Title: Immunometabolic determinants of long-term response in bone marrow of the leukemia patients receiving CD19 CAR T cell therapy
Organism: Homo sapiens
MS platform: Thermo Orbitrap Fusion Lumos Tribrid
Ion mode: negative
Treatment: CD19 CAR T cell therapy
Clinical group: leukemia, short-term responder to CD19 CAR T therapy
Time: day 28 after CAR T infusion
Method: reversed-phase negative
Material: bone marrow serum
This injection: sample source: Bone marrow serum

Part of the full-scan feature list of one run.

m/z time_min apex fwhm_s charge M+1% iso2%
951.832 0.97 7.4e5 3 - - -
674.983 0.97 6.2e5 4 - - -
1336.758 0.97 6.2e5 3 - - -
1070.796 0.97 5.3e5 3 - - -
810.958 0.97 4.5e5 3 - - -
985.825 0.97 4.1e5 3 - - -
711.873 0.97 3.6e5 3 - - -
631.381 0.97 3.1e5 3 - - -
1268.773 0.98 1.5e6 3 1 29 -
1065.312 0.98 1.5e6 3 2 101 -
1005.312 0.98 1.4e6 3 2 62 -
978.803 0.98 1.3e6 3 - - -
1133.299 0.98 1.2e6 3 2 74 -
1092.793 0.98 1.2e6 5 - - -
1234.778 0.98 1.1e6 3 - - -
1019.485 0.98 1.0e6 2 - - -
688.998 0.98 1.0e6 5 - - -
1046.791 0.98 9.9e5 3 - - -
756.986 0.98 9.9e5 4 - - -
1039.305 0.98 9.9e5 3 2 80 -
1042.148 0.98 9.5e5 2 - - -
1242.766 0.98 9.2e5 2 - - -
621.011 0.98 8.3e5 5 - - -
1024.805 0.98 8.3e5 5 - - -
1019.820 0.98 8.0e5 3 - - -
974.161 0.98 7.9e5 2 - - -
1201.286 0.98 7.9e5 2 2 89 -
1110.135 0.98 7.8e5 2 - - -
1167.293 0.98 7.5e5 2 - - -
1216.759 0.98 6.8e5 3 - - -
892.960 0.98 6.4e5 4 - - -
552.859 0.98 6.4e5 3 - - -
1276.760 0.98 5.2e5 3 - - -
742.970 0.98 5.0e5 4 - - -
606.995 0.98 4.8e5 4 - - -
1155.795 0.98 4.6e5 3 - - -
1175.280 0.98 4.3e5 3 - - -
1228.770 0.98 3.9e5 4 - - -
1002.807 0.98 3.2e5 3 - - -
978.887 0.98 3.1e5 3 - - -
